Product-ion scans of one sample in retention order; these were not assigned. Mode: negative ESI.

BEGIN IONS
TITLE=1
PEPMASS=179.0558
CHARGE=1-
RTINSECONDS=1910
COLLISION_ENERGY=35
71.0849 8
87.0574 14
89.0629 83
101.0353 10
113.0996 19
117.0267 5
118.9838 50
124.9992 8
131.0678 20
143.0029 90
148.9802 15
161.1091 100
END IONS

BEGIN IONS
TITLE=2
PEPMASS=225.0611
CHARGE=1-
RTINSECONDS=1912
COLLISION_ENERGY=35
179.0064 100
END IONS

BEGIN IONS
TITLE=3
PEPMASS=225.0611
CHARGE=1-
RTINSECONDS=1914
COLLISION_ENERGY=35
179.0651 100
END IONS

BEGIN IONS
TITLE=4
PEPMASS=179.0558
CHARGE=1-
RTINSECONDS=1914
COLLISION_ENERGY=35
71.1051 4
87.0712 12
88.9983 68
101.0377 12
107.0758 3
113.0691 22
117.0661 3
119.0305 33
125.0527 4
130.9411 17
143.1126 69
148.9959 13
158.9871 4
161.0351 100
END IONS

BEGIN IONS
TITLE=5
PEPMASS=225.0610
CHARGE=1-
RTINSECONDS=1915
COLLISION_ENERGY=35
178.9648 100
END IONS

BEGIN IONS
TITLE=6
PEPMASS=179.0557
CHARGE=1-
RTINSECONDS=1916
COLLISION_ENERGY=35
87.0859 13
89.0597 81
101.0786 12
106.9187 6
113.0419 16
118.9595 51
124.9688 5
131.0659 21
143.0871 79
148.9533 15
160.9420 100
END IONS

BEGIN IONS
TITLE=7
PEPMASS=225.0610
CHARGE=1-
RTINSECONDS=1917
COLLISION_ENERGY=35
178.9886 100
END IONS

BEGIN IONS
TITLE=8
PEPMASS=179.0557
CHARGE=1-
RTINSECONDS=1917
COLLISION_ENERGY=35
71.0544 5
87.1173 15
89.0006 72
101.0521 15
113.0557 14
117.1466 4
119.0157 49
125.0466 6
131.0787 19
134.9923 3
142.9672 84
149.0944 10
161.0559 100
END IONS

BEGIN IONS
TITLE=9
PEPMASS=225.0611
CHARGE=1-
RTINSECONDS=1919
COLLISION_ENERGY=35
178.9570 100
END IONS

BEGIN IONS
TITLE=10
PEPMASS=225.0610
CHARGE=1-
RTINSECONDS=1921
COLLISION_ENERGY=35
178.9745 100
END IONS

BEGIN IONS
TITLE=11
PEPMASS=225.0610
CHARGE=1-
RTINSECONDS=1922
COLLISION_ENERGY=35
179.0580 100
END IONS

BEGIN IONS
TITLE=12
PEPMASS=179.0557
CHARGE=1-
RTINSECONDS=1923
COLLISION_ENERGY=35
59.0368 5
71.0796 5
87.0301 14
88.9861 87
101.0669 14
107.0132 4
112.9848 21
119.0178 40
125.0574 7
130.9749 26
143.1082 79
149.0181 13
159.0777 4
160.9829 100
END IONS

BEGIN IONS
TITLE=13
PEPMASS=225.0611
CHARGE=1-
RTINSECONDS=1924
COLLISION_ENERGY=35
178.9494 100
END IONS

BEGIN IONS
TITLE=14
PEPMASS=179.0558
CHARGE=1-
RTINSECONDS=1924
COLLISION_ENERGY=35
71.0394 6
87.0166 13
88.9749 62
100.9973 8
106.8596 6
113.0650 12
117.0174 3
119.0278 46
125.1020 5
131.0166 17
143.0064 69
149.0651 9
160.9680 100
END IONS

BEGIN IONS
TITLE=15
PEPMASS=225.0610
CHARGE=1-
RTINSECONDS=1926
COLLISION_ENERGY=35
178.9911 100
END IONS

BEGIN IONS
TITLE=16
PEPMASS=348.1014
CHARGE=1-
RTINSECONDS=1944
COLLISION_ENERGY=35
207.0101 100
304.0504 82
END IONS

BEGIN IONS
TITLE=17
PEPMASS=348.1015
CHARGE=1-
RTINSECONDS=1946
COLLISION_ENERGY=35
207.0692 100
304.0763 84
END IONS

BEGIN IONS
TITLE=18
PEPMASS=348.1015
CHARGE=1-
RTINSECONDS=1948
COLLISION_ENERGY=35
207.0573 100
304.0457 83
END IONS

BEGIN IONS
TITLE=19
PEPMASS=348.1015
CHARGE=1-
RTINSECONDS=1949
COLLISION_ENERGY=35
207.0695 100
304.0604 78
END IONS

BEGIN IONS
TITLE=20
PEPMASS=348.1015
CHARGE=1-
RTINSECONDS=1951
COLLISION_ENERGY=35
207.0402 100
304.0510 82
END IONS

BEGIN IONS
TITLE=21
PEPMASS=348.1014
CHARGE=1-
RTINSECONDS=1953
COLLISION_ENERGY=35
207.1287 100
304.0450 84
END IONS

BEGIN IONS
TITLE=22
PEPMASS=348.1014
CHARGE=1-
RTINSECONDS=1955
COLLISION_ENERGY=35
207.0009 100
304.0251 86
END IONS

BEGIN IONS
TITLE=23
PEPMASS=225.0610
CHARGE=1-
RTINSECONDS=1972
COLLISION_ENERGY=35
178.9372 100
END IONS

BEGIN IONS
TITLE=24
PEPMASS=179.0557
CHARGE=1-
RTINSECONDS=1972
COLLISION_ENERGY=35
58.9761 5
87.0084 15
89.1072 84
101.0536 12
106.9079 8
113.0856 15
117.0179 4
119.0054 46
125.0715 8
131.0187 19
141.0416 3
143.0289 85
149.0170 19
158.9443 4
161.0207 100
END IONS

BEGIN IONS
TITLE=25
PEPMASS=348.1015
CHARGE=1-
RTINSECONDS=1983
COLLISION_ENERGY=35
207.1595 100
304.1451 80
END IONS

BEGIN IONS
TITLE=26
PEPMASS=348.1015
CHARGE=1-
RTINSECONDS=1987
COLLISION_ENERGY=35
207.0687 100
304.0850 83
END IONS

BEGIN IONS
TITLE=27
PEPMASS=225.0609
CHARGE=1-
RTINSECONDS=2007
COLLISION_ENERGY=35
179.0545 100
END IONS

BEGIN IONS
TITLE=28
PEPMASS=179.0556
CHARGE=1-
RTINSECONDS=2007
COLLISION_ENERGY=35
71.0628 9
87.0633 15
88.9674 86
101.0981 16
113.0178 21
116.9973 7
119.0011 46
125.0634 6
131.0002 23
134.9813 4
143.0377 97
149.0081 16
158.9055 8
161.1329 100
END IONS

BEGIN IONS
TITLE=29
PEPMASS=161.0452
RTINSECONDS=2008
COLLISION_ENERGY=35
71.0999 13
72.9651 12
83.0684 12
85.0710 23
87.0784 7
89.0046 28
97.0605 31
99.0382 5
101.0369 41
113.1117 100
114.8640 6
117.0818 9
125.0166 79
131.0240 92
132.9989 8
141.0888 4
143.0692 38
END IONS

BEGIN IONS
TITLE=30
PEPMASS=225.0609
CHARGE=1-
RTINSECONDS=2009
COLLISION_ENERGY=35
178.9487 100
END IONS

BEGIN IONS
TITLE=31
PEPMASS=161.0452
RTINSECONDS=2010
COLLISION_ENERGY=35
73.0676 9
83.0512 12
85.0886 21
86.9117 4
89.0043 41
97.0848 31
99.1320 10
101.0982 35
113.0643 100
114.9865 6
117.1481 6
125.0533 71
128.8964 4
130.9985 95
132.9062 11
141.0469 3
143.0480 45
END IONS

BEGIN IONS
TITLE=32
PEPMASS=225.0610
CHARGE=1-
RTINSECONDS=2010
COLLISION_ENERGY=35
178.9490 100
END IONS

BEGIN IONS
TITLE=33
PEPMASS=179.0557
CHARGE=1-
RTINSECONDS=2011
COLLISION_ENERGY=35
71.0932 4
87.0548 10
89.0841 76
101.0745 11
113.0678 18
119.0533 45
125.0574 5
130.9275 23
142.9952 74
149.0339 12
158.8810 4
160.9536 100
END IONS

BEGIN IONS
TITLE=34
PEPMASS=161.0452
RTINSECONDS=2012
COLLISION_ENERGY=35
71.0531 13
73.0656 7
75.0691 5
81.0499 4
83.0688 14
85.0601 34
88.8992 47
97.0608 39
99.0760 6
101.0755 41
103.0056 4
112.9901 83
114.9684 10
124.9900 84
131.0318 100
132.1522 4
133.1496 8
143.1779 46
END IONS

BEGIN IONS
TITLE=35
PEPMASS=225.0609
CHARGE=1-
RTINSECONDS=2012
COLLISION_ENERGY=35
179.0416 100
END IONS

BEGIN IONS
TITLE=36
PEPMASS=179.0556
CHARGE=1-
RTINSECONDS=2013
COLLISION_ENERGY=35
59.0629 6
71.0137 7
89.0512 80
101.0634 11
106.8849 8
112.9859 16
117.0725 4
118.8958 43
125.1266 3
131.0747 24
142.9771 96
148.9500 12
159.0366 5
160.9498 100
END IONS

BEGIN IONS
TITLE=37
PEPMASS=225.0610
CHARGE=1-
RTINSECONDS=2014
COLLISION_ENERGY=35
178.9816 100
END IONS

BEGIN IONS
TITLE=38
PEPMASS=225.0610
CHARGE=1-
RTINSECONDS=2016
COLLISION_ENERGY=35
179.0074 100
END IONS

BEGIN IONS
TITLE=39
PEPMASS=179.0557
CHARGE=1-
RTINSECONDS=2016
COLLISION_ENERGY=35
59.0240 3
71.1029 6
87.0721 16
88.9928 61
101.1079 11
113.0788 18
116.9782 3
118.9870 37
125.0531 4
130.9879 20
143.1167 81
148.9950 13
158.9176 4
161.0390 100
END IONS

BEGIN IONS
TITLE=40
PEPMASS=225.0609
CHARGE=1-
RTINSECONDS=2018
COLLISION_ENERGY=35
178.9466 100
END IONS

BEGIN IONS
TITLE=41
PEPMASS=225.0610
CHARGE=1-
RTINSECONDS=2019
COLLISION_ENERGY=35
179.0498 100
END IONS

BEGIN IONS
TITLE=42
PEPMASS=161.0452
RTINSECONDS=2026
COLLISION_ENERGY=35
75.0227 4
81.0446 8
83.0458 20
84.9926 28
87.1109 8
89.0329 35
97.0629 31
101.0862 31
113.0163 100
115.0022 3
116.9360 5
124.9974 83
128.9923 6
131.0234 97
133.1208 9
140.9794 3
143.0649 47
END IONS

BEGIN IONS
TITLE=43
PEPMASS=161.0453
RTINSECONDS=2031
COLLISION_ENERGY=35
70.9772 7
73.0121 9
75.0136 4
85.0611 21
87.0899 8
89.1204 35
97.0805 29
101.0420 33
113.0388 79
125.0188 58
129.0854 5
131.0226 100
132.8787 6
143.0850 29
END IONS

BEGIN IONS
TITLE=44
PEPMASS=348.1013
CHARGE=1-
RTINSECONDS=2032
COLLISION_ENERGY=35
207.1483 100
304.1415 89
END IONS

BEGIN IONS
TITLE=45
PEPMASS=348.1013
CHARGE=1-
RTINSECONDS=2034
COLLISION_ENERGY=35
207.0344 100
304.0803 83
END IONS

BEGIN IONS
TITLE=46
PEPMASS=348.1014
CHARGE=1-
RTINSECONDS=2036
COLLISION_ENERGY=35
207.0763 100
304.0417 81
END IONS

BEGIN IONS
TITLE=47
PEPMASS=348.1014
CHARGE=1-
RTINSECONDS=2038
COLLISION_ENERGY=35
207.1714 100
304.0349 81
END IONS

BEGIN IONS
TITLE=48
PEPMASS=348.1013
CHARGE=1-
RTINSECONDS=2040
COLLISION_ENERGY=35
207.0419 100
304.0359 83
END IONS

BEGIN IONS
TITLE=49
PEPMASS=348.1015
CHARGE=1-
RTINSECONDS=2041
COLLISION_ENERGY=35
207.0389 100
304.0523 79
END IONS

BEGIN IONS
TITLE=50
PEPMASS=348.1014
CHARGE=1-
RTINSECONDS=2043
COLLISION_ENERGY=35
207.0453 100
304.0538 85
END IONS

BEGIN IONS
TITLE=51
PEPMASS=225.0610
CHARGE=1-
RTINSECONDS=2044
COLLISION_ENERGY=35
179.0644 100
END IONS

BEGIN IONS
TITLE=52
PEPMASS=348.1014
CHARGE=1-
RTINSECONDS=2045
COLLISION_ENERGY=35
207.1149 100
304.0661 83
END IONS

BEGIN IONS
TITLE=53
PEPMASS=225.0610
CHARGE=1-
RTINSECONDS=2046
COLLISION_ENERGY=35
179.0190 100
END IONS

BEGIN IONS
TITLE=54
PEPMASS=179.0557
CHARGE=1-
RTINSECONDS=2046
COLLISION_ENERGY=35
87.0615 10
89.0141 68
113.1022 20
117.0683 5
118.9427 46
125.0654 3
130.9098 19
143.0852 73
149.1322 11
159.0048 8
160.9977 100
END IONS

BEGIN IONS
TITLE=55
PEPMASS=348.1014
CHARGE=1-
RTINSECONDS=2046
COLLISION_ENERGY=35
207.0451 100
304.0887 82
END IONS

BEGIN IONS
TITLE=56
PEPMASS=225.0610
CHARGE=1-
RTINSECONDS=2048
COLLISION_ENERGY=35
178.9396 100
END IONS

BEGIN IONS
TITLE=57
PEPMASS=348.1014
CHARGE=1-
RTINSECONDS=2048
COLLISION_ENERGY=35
207.0932 100
304.0591 83
END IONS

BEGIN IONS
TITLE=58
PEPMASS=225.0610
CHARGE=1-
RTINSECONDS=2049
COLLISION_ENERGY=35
178.9839 100
END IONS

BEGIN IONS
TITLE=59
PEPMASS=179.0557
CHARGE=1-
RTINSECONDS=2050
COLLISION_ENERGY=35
89.0366 74
101.1053 13
106.0960 4
106.9637 7
113.0890 17
117.0931 4
119.0989 48
125.0515 4
131.0608 17
143.1128 94
149.0250 11
159.0468 8
160.9269 100
END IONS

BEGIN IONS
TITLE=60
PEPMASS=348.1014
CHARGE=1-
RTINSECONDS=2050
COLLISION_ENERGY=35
207.0413 100
304.0078 86
END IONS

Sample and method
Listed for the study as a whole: Jatropha curcas, blank sample
Mass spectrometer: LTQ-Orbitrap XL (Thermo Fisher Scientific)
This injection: tissue: fruit; dev stage: stage 3; isolate: KDRI2022_SE15_JC0003; organism: Jatropha curcas
Project: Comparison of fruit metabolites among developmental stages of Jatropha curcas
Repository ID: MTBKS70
